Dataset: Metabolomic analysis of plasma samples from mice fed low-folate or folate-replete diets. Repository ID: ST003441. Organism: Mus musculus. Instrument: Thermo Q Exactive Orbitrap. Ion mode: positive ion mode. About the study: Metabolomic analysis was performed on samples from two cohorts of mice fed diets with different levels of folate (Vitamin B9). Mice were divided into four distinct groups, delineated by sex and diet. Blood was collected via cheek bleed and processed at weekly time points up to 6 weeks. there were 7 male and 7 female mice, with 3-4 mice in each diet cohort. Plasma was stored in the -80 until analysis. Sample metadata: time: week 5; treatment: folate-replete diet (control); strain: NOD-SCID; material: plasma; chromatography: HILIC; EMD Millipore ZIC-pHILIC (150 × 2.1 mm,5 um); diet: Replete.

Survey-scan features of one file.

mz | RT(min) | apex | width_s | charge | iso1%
89.618 | 3.41 | 1.0e5 | 10 | - | -
219.195 | 3.43 | 1.5e5 | 74 | - | -
331.150 | 3.43 | 1.4e5 | 30 | - | -
897.771 | 3.43 | 1.1e5 | 95 | - | -
536.166 | 3.43 | 8.3e4 | 10 | - | -
434.038 | 3.43 | 7.9e4 | 7 | - | -
689.557 | 3.43 | 7.3e4 | 6 | - | -
199.108 | 3.43 | 6.7e4 | 13 | - | -
257.165 | 3.43 | 6.3e4 | 14 | - | -
85.076 | 3.45 | 7.2e5 | 4 | - | -
212.105 | 3.45 | 3.1e5 | 23 | - | -
242.284 | 3.45 | 1.8e5 | 44 | - | -
228.232 | 3.45 | 1.6e5 | 49 | - | -
242.223 | 3.45 | 1.5e5 | 64 | - | -
117.074 | 3.45 | 1.4e5 | 14 | - | -
114.128 | 3.45 | 1.4e5 | 23 | - | -
84.620 | 3.45 | 1.2e5 | 6 | - | -
251.000 | 3.45 | 9.5e4 | 122 | - | -
102.063 | 3.45 | 8.1e4 | 52 | - | -
246.134 | 3.45 | 8.0e4 | 12 | - | -
498.346 | 3.45 | 8.0e4 | 18 | - | -
837.547 | 3.45 | 6.9e4 | 8 | - | -
204.066 | 3.45 | 6.7e4 | 6 | - | -
159.113 | 3.45 | 6.0e4 | 7 | - | -
160.133 | 3.47 | 3.3e5 | 20 | - | -
167.082 | 3.47 | 3.0e5 | 20 | - | -
127.039 | 3.47 | 2.8e5 | 16 | - | -
263.102 | 3.47 | 2.1e5 | 25 | - | -
212.165 | 3.47 | 6.9e4 | 26 | - | -
135.117 | 3.47 | 6.4e4 | 19 | - | -
156.063 | 3.49 | 2.7e5 | 13 | - | -
804.403 | 3.49 | 9.9e4 | 16 | - | -
179.064 | 3.49 | 6.5e4 | 16 | - | -
239.149 | 3.49 | 6.4e4 | 7 | - | -
263.139 | 3.51 | 1.1e5 | 34 | - | -
204.123 | 3.51 | 9.4e4 | 31 | - | -
212.128 | 3.51 | 8.2e4 | 29 | - | -
193.095 | 3.51 | 7.5e4 | 73 | - | -
744.588 | 3.51 | 6.9e4 | 23 | - | -
85.076 | 3.53 | 5.3e5 | 13 | - | -
185.092 | 3.53 | 4.9e5 | 26 | - | -
154.061 | 3.53 | 2.9e5 | 20 | - | -
233.092 | 3.53 | 2.8e5 | 22 | - | -
142.086 | 3.53 | 2.6e5 | 84 | - | -
135.096 | 3.53 | 1.5e5 | 13 | - | -
690.616 | 3.53 | 1.5e5 | 85 | 1 | 59
256.263 | 3.53 | 1.0e5 | 73 | - | -
98.060 | 3.53 | 6.8e4 | 11 | - | -
137.071 | 3.53 | 6.6e4 | 30 | - | -
768.587 | 3.53 | 6.5e4 | 10 | - | -
195.088 | 3.53 | 6.2e4 | 12 | - | -
874.783 | 3.55 | 3.8e5 | 111 | - | -
195.076 | 3.55 | 3.4e5 | 19 | 1 | 19
849.770 | 3.55 | 1.1e5 | 66 | - | -
84.620 | 3.55 | 1.0e5 | 5 | - | -
89.618 | 3.55 | 9.9e4 | 10 | - | -
90.066 | 3.55 | 9.7e4 | 5 | - | -
92.638 | 3.55 | 8.7e4 | 29 | - | -
209.129 | 3.55 | 7.9e4 | 40 | - | -
240.123 | 3.55 | 6.8e4 | 6 | - | -
113.060 | 3.55 | 6.6e4 | 16 | - | -
168.102 | 3.55 | 5.9e4 | 10 | - | -
84.508 | 3.57 | 2.5e5 | 20 | - | -
452.737 | 3.57 | 1.6e5 | 35 | 2 | 59
211.144 | 3.57 | 1.6e5 | 22 | - | -
141.066 | 3.57 | 1.1e5 | 26 | - | -
233.113 | 3.57 | 1.1e5 | 43 | - | -
169.086 | 3.57 | 9.6e4 | 28 | - | -
876.799 | 3.59 | 3.7e5 | 136 | - | -
85.028 | 3.59 | 1.2e5 | 20 | - | -
92.083 | 3.59 | 1.1e5 | 23 | - | -
126.091 | 3.59 | 9.8e4 | 93 | - | -
400.209 | 3.59 | 8.8e4 | 14 | - | -
804.738 | 3.59 | 8.0e4 | 12 | - | -
155.082 | 3.59 | 7.4e4 | 24 | - | -
148.087 | 3.59 | 6.5e4 | 11 | - | -
900.799 | 3.61 | 2.3e5 | 122 | - | -
286.103 | 3.61 | 1.2e5 | 20 | - | -
281.149 | 3.61 | 9.2e4 | 29 | - | -
830.085 | 3.61 | 7.8e4 | 12 | - | -
181.134 | 3.61 | 7.7e4 | 30 | - | -
689.558 | 3.61 | 6.7e4 | 12 | - | -
894.752 | 3.61 | 6.1e4 | 18 | - | -
151.112 | 3.63 | 8.6e4 | 50 | - | -
121.040 | 3.65 | 1.8e5 | 18 | - | -
377.145 | 3.65 | 1.6e5 | 25 | - | -
303.145 | 3.65 | 9.5e4 | 28 | - | -
367.159 | 3.65 | 8.7e4 | 22 | - | -
210.112 | 3.65 | 7.8e4 | 12 | - | -
746.568 | 3.65 | 7.0e4 | 14 | - | -
151.123 | 3.65 | 6.0e4 | 8 | - | -
212.106 | 3.67 | 3.0e5 | 18 | - | -
212.177 | 3.67 | 1.6e5 | 28 | - | -
240.102 | 3.67 | 1.6e5 | 13 | - | -
205.118 | 3.67 | 1.3e5 | 28 | - | -
371.315 | 3.67 | 1.1e5 | 134 | - | -
89.618 | 3.67 | 9.2e4 | 18 | - | -
87.063 | 3.67 | 7.8e4 | 24 | - | -
190.144 | 3.67 | 6.6e4 | 10 | - | -
120.044 | 3.69 | 1.4e5 | 18 | - | -
250.988 | 3.69 | 1.3e5 | 122 | - | -
304.899 | 3.69 | 7.4e4 | 40 | - | -
213.160 | 3.69 | 7.4e4 | 77 | - | -
794.603 | 3.69 | 6.3e4 | 12 | - | -
166.086 | 3.69 | 6.2e4 | 18 | - | -
151.061 | 3.71 | 1.3e5 | 14 | - | -
132.102 | 3.71 | 8.2e4 | 30 | - | -
312.130 | 3.71 | 7.4e4 | 12 | - | -
229.118 | 3.71 | 6.7e4 | 28 | - | -
232.142 | 3.71 | 6.3e4 | 11 | - | -
434.334 | 3.73 | 1.3e5 | 135 | - | -
215.103 | 3.73 | 8.8e4 | 98 | - | -
617.179 | 3.73 | 7.3e4 | 14 | - | -
229.155 | 3.75 | 3.2e5 | 41 | 1 | 16
118.123 | 3.75 | 3.1e5 | 18 | - | -
841.400 | 3.75 | 1.1e5 | 11 | - | -
90.066 | 3.75 | 1.0e5 | 11 | - | -
245.150 | 3.75 | 1.0e5 | 64 | - | -
212.033 | 3.75 | 7.1e4 | 25 | - | -
150.113 | 3.77 | 6.3e5 | 20 | - | -
353.207 | 3.77 | 1.4e5 | 188 | - | -
843.738 | 3.77 | 8.3e4 | 7 | - | -
135.096 | 3.79 | 1.7e5 | 7 | - | -
212.109 | 3.79 | 1.4e5 | 7 | - | -
253.118 | 3.79 | 8.5e4 | 37 | - | -
169.069 | 3.79 | 8.2e4 | 13 | - | -
239.149 | 3.79 | 6.8e4 | 16 | - | -
168.113 | 3.79 | 6.8e4 | 20 | - | -
241.093 | 3.79 | 6.3e4 | 7 | - | -
271.075 | 3.81 | 7.1e5 | 22 | 1 | 15
212.081 | 3.81 | 1.6e5 | 24 | - | -
92.639 | 3.81 | 9.5e4 | 26 | - | -
394.189 | 3.81 | 8.4e4 | 10 | - | -
168.102 | 3.81 | 7.2e4 | 41 | - | -
139.112 | 3.81 | 6.7e4 | 32 | - | -
212.091 | 3.83 | 7.3e5 | 10 | - | -
150.055 | 3.83 | 6.3e5 | 16 | - | -
872.768 | 3.83 | 2.0e5 | 142 | - | -
267.171 | 3.83 | 9.2e4 | 31 | - | -
182.118 | 3.83 | 6.9e4 | 18 | - | -
98.984 | 3.83 | 6.4e4 | 10 | - | -
92.676 | 3.83 | 6.2e4 | 14 | - | -
382.876 | 3.83 | 6.1e4 | 8 | - | -
212.105 | 3.85 | 2.8e5 | 14 | - | -
137.082 | 3.85 | 1.1e5 | 23 | - | -
146.081 | 3.85 | 1.0e5 | 63 | - | -
786.657 | 3.85 | 1.0e5 | 7 | - | -
812.672 | 3.85 | 7.5e4 | 55 | - | -
166.117 | 3.85 | 7.1e4 | 8 | - | -
98.071 | 3.87 | 6.4e5 | 5 | - | -
110.071 | 3.87 | 2.5e5 | 6 | - | -
101.071 | 3.87 | 2.2e5 | 6 | - | -
122.071 | 3.87 | 1.9e5 | 6 | - | -
97.076 | 3.87 | 1.7e5 | 6 | - | -
209.102 | 3.87 | 1.3e5 | 25 | - | -
152.071 | 3.87 | 7.5e4 | 41 | - | -
128.954 | 3.89 | 1.5e5 | 96 | - | -
84.620 | 3.89 | 1.0e5 | 7 | - | -
243.149 | 3.89 | 1.0e5 | 92 | - | -
90.066 | 3.89 | 9.3e4 | 5 | - | -
816.701 | 3.89 | 8.5e4 | 10 | - | -
169.134 | 3.89 | 7.8e4 | 42 | - | -
731.605 | 3.89 | 6.8e4 | 21 | - | -
84.508 | 3.91 | 2.1e5 | 17 | - | -
901.803 | 3.91 | 1.6e5 | 85 | - | -
135.107 | 3.91 | 1.5e5 | 33 | - | -
282.010 | 3.91 | 1.2e5 | 14 | - | -
135.143 | 3.91 | 9.3e4 | 34 | - | -
283.165 | 3.91 | 7.2e4 | 33 | - | -
181.097 | 3.91 | 7.0e4 | 33 | - | -
79.021 | 3.91 | 6.6e4 | 14 | - | -
220.182 | 3.91 | 6.4e4 | 26 | - | -
137.071 | 3.91 | 6.3e4 | 23 | - | -
252.997 | 3.91 | 6.1e4 | 24 | - | -
276.196 | 3.93 | 4.6e5 | 195 | - | -
135.096 | 3.93 | 1.9e5 | 20 | - | -
87.511 | 3.93 | 1.4e5 | 38 | - | -
202.017 | 3.93 | 1.0e5 | 8 | - | -
143.154 | 3.93 | 8.0e4 | 31 | - | -
804.069 | 3.93 | 7.9e4 | 16 | - | -
171.100 | 3.93 | 6.2e4 | 8 | - | -
169.061 | 3.95 | 2.5e5 | 27 | - | -
261.121 | 3.95 | 1.3e5 | 66 | - | -
843.403 | 3.95 | 1.1e5 | 37 | - | -
280.162 | 3.95 | 8.1e4 | 42 | - | -
195.088 | 3.95 | 7.5e4 | 25 | - | -
231.134 | 3.97 | 2.3e5 | 30 | - | -
137.046 | 3.97 | 2.0e5 | 17 | - | -
120.066 | 3.97 | 1.2e5 | 21 | - | -
92.083 | 3.97 | 1.0e5 | 27 | - | -
166.123 | 3.97 | 8.6e4 | 96 | - | -
254.140 | 3.97 | 6.1e4 | 6 | - | -
144.102 | 3.97 | 6.0e4 | 19 | - | -
156.102 | 3.99 | 1.5e5 | 35 | - | -
850.781 | 3.99 | 9.1e4 | 91 | - | -
139.075 | 3.99 | 9.0e4 | 69 | - | -
141.066 | 3.99 | 8.4e4 | 50 | - | -
628.537 | 3.99 | 7.8e4 | 49 | - | -
828.549 | 3.99 | 6.8e4 | 12 | - | -
244.119 | 3.99 | 6.6e4 | 18 | - | -
253.093 | 3.99 | 6.3e4 | 13 | - | -
746.604 | 3.99 | 6.0e4 | 37 | - | -
206.081 | 4.01 | 4.5e5 | 17 | - | -
212.106 | 4.01 | 2.9e5 | 12 | - | -
135.107 | 4.01 | 1.7e5 | 32 | - | -
873.771 | 4.01 | 1.5e5 | 151 | - | -
391.960 | 4.01 | 1.2e5 | 123 | - | -
160.076 | 4.01 | 8.2e4 | 13 | - | -
71.086 | 4.01 | 8.0e4 | 11 | - | -
714.617 | 4.01 | 7.4e4 | 21 | - | -
141.091 | 4.01 | 7.1e4 | 17 | - | -
87.063 | 4.01 | 6.6e4 | 45 | - | -
257.981 | 4.03 | 2.7e5 | 14 | - | -
877.803 | 4.03 | 2.1e5 | 132 | - | -
903.818 | 4.03 | 1.1e5 | 126 | - | -
273.955 | 4.03 | 8.1e4 | 7 | - | -
887.563 | 4.03 | 7.7e4 | 7 | - | -
691.620 | 4.03 | 7.7e4 | 37 | - | -
796.582 | 4.03 | 6.3e4 | 12 | - | -
135.143 | 4.05 | 1.0e5 | 53 | - | -
318.938 | 4.05 | 8.6e4 | 15 | - | -
239.149 | 4.05 | 6.4e4 | 24 | - | -
898.783 | 4.07 | 1.8e5 | 147 | - | -
210.113 | 4.07 | 1.1e5 | 38 | - | -
212.128 | 4.07 | 9.6e4 | 69 | - | -
90.066 | 4.07 | 9.4e4 | 17 | - | -
393.290 | 4.07 | 8.6e4 | 39 | - | -
188.071 | 4.07 | 7.8e4 | 17 | - | -
617.179 | 4.07 | 7.2e4 | 31 | - | -
689.557 | 4.07 | 6.0e4 | 24 | - | -
851.786 | 4.07 | 5.9e4 | 8 | - | -
224.092 | 4.09 | 2.9e5 | 20 | - | -
848.767 | 4.09 | 1.7e5 | 98 | - | -
182.081 | 4.09 | 1.3e5 | 31 | - | -
212.078 | 4.09 | 9.0e4 | 27 | - | -
89.618 | 4.09 | 8.1e4 | 42 | - | -
255.134 | 4.11 | 1.1e5 | 36 | - | -
169.097 | 4.11 | 7.4e4 | 36 | - | -
804.068 | 4.11 | 7.3e4 | 8 | - | -
135.097 | 4.13 | 1.8e5 | 7 | - | -
922.784 | 4.13 | 8.3e4 | 44 | - | -
153.091 | 4.13 | 7.1e4 | 17 | - | -
92.601 | 4.13 | 7.0e4 | 30 | - | -
124.076 | 4.13 | 6.3e4 | 12 | - | -
168.069 | 4.15 | 5.4e5 | 29 | - | -
212.107 | 4.15 | 3.4e5 | 5 | - | -
136.076 | 4.15 | 3.1e5 | 26 | - | -
262.201 | 4.15 | 2.1e5 | 19 | - | -
197.129 | 4.15 | 1.9e5 | 29 | - | -
257.113 | 4.15 | 1.8e5 | 19 | - | -
175.148 | 4.15 | 9.1e4 | 74 | - | -
170.081 | 4.15 | 7.7e4 | 20 | - | -
841.400 | 4.15 | 7.6e4 | 20 | - | -
149.071 | 4.15 | 6.8e4 | 13 | - | -
894.752 | 4.15 | 6.4e4 | 33 | - | -
212.164 | 4.15 | 6.2e4 | 43 | - | -
123.080 | 4.15 | 6.1e4 | 11 | - | -
405.199 | 4.17 | 1.9e5 | 110 | - | -
804.402 | 4.17 | 9.9e4 | 36 | - | -
127.087 | 4.17 | 8.0e4 | 23 | - | -
128.107 | 4.17 | 7.8e4 | 31 | - | -
212.033 | 4.17 | 7.2e4 | 10 | - | -
258.109 | 4.17 | 6.5e4 | 14 | - | -
182.118 | 4.17 | 6.0e4 | 11 | - | -
261.144 | 4.19 | 1.6e5 | 27 | - | -
157.084 | 4.19 | 1.0e5 | 102 | - | -
848.060 | 4.19 | 8.3e4 | 11 | - | -
90.066 | 4.19 | 7.9e4 | 20 | - | -
314.179 | 4.19 | 7.8e4 | 35 | - | -
111.117 | 4.19 | 7.2e4 | 10 | - | -
178.086 | 4.21 | 1.3e5 | 29 | - | -
84.620 | 4.21 | 9.5e4 | 6 | - | -
121.028 | 4.21 | 6.9e4 | 38 | - | -
190.107 | 4.23 | 1.9e5 | 33 | - | -
115.075 | 4.23 | 1.5e5 | 69 | - | -
455.213 | 4.23 | 1.1e5 | 30 | - | -
830.085 | 4.23 | 7.5e4 | 15 | - | -
141.091 | 4.23 | 6.8e4 | 12 | - | -
85.076 | 4.25 | 5.5e5 | 5 | - | -
98.071 | 4.25 | 3.3e5 | 8 | - | -
227.103 | 4.25 | 1.2e5 | 39 | - | -
199.108 | 4.25 | 8.8e4 | 29 | - | -
146.081 | 4.25 | 7.9e4 | 18 | - | -
123.040 | 4.25 | 6.0e4 | 11 | - | -
172.097 | 4.27 | 3.2e5 | 30 | - | -
220.133 | 4.27 | 6.1e4 | 14 | - | -
103.087 | 4.29 | 1.2e5 | 8 | - | -
229.118 | 4.29 | 6.6e4 | 19 | - | -
140.071 | 4.29 | 6.3e4 | 25 | - | -
188.092 | 4.31 | 1.3e5 | 31 | - | -
212.179 | 4.31 | 1.1e5 | 12 | - | -
84.056 | 4.31 | 6.8e4 | 23 | - | -
146.118 | 4.31 | 6.2e4 | 23 | - | -
135.144 | 4.31 | 6.1e4 | 7 | - | -
831.078 | 4.33 | 9.3e4 | 12 | - | -
252.049 | 4.33 | 8.8e4 | 19 | - | -
133.101 | 4.33 | 6.9e4 | 11 | - | -
746.568 | 4.33 | 6.5e4 | 11 | - | -
102.063 | 4.33 | 6.4e4 | 34 | - | -
135.117 | 4.33 | 6.3e4 | 17 | - | -
137.071 | 4.35 | 6.2e4 | 12 | - | -
92.083 | 4.37 | 1.0e5 | 10 | - | -
112.076 | 4.37 | 9.6e4 | 38 | - | -
401.247 | 4.37 | 9.0e4 | 116 | - | -
100.112 | 4.37 | 8.5e4 | 86 | - | -
225.123 | 4.37 | 6.8e4 | 54 | - | -
251.054 | 4.37 | 6.4e4 | 10 | - | -
135.096 | 4.39 | 1.7e5 | 36 | - | -
396.916 | 4.39 | 1.3e5 | 89 | - | -
188.038 | 4.39 | 6.8e4 | 16 | - | -
185.092 | 4.39 | 6.7e4 | 23 | - | -
100.039 | 4.39 | 6.5e4 | 12 | - | -
843.404 | 4.41 | 9.9e4 | 18 | - | -
192.102 | 4.41 | 8.6e4 | 19 | - | -
195.113 | 4.41 | 8.4e4 | 37 | - | -
186.160 | 4.41 | 8.2e4 | 19 | - | -
171.100 | 4.41 | 6.5e4 | 12 | - | -
176.038 | 4.43 | 1.2e5 | 18 | - | -
92.676 | 4.43 | 7.9e4 | 19 | - | -
904.826 | 4.43 | 7.1e4 | 39 | - | -
805.554 | 4.43 | 6.3e4 | 11 | - | -
126.066 | 4.45 | 5.2e5 | 23 | - | -
151.098 | 4.45 | 4.0e5 | 7 | - | -
217.118 | 4.45 | 3.2e5 | 28 | - | -
128.082 | 4.45 | 2.1e5 | 7 | - | -
137.082 | 4.45 | 2.0e5 | 8 | - | -
136.087 | 4.45 | 1.4e5 | 31 | - | -
138.103 | 4.45 | 1.4e5 | 19 | - | -
109.076 | 4.45 | 1.2e5 | 33 | - | -
163.098 | 4.45 | 9.6e4 | 22 | - | -
139.075 | 4.45 | 8.6e4 | 12 | - | -
173.081 | 4.45 | 6.7e4 | 14 | - | -
123.117 | 4.45 | 6.7e4 | 51 | - | -
731.604 | 4.45 | 6.2e4 | 14 | - | -
212.106 | 4.47 | 3.1e5 | 18 | - | -
136.062 | 4.47 | 2.5e5 | 18 | - | -
164.092 | 4.47 | 1.6e5 | 20 | - | -
271.092 | 4.47 | 1.1e5 | 20 | - | -
157.097 | 4.47 | 9.5e4 | 38 | - | -
336.193 | 4.47 | 9.5e4 | 59 | - | -
134.027 | 4.47 | 9.0e4 | 11 | - | -
84.620 | 4.47 | 8.2e4 | 23 | - | -
123.092 | 4.48 | 1.2e5 | 42 | - | -
243.134 | 4.48 | 1.2e5 | 51 | - | -
98.060 | 4.48 | 9.9e4 | 47 | - | -
132.066 | 4.48 | 9.1e4 | 24 | - | -
169.134 | 4.48 | 7.1e4 | 34 | - | -
167.118 | 4.48 | 6.9e4 | 23 | - | -
135.107 | 4.50 | 1.8e5 | 29 | - | -
126.055 | 4.50 | 1.0e5 | 38 | - | -
151.112 | 4.50 | 1.0e5 | 23 | - | -
203.092 | 4.50 | 9.8e4 | 29 | - | -
169.122 | 4.50 | 8.3e4 | 24 | - | -
169.097 | 4.50 | 6.2e4 | 6 | - | -
125.096 | 4.50 | 6.0e4 | 10 | - | -
115.087 | 4.52 | 1.5e5 | 14 | - | -
200.165 | 4.52 | 6.4e4 | 17 | - | -
421.200 | 4.52 | 6.2e4 | 16 | - | -
158.081 | 4.54 | 3.0e5 | 44 | - | -
229.199 | 4.54 | 8.5e4 | 79 | - | -
153.091 | 4.54 | 8.4e4 | 7 | - | -
92.676 | 4.54 | 7.8e4 | 17 | - | -
138.055 | 4.56 | 3.1e5 | 19 | - | -
176.155 | 4.56 | 1.6e5 | 24 | - | -
139.042 | 4.56 | 1.4e5 | 18 | - | -
150.121 | 4.56 | 1.3e5 | 100 | - | -
331.002 | 4.56 | 9.5e4 | 74 | - | -
97.076 | 4.56 | 9.5e4 | 53 | - | -
92.602 | 4.56 | 8.9e4 | 34 | - | -
304.899 | 4.56 | 7.5e4 | 43 | - | -
123.040 | 4.56 | 6.6e4 | 32 | - | -
257.149 | 4.58 | 3.6e5 | 193 | - | -
135.096 | 4.58 | 1.7e5 | 19 | - | -
173.137 | 4.58 | 1.6e5 | 35 | - | -
186.076 | 4.58 | 1.3e5 | 18 | - | -
387.179 | 4.58 | 9.5e4 | 20 | - | -
830.410 | 4.58 | 8.7e4 | 36 | - | -
257.164 | 4.58 | 8.1e4 | 16 | - | -
169.086 | 4.58 | 7.4e4 | 10 | - | -
558.301 | 4.58 | 7.2e4 | 11 | - | -
887.564 | 4.58 | 6.7e4 | 11 | - | -
171.077 | 4.60 | 4.5e5 | 26 | - | -
177.089 | 4.60 | 3.0e5 | 22 | - | -
160.097 | 4.60 | 2.1e5 | 38 | - | -
85.028 | 4.60 | 1.9e5 | 24 | - | -
92.083 | 4.60 | 1.2e5 | 16 | - | -
87.175 | 4.60 | 7.2e4 | 13 | - | -
147.102 | 4.60 | 7.1e4 | 14 | - | -
111.117 | 4.60 | 6.9e4 | 10 | - | -
198.074 | 4.62 | 6.0e5 | 19 | - | -
131.034 | 4.62 | 5.1e5 | 22 | - | -
171.117 | 4.62 | 7.4e4 | 19 | - | -
217.015 | 4.62 | 6.9e4 | 12 | - | -
137.046 | 4.62 | 6.8e4 | 12 | - | -
116.017 | 4.62 | 6.6e4 | 25 | - | -
152.071 | 4.62 | 5.9e4 | 12 | - | -
83.060 | 4.64 | 6.7e5 | 198 | - | -
220.056 | 4.64 | 3.1e5 | 16 | - | -
176.081 | 4.64 | 1.9e5 | 23 | - | -
139.067 | 4.64 | 1.6e5 | 16 | - | -
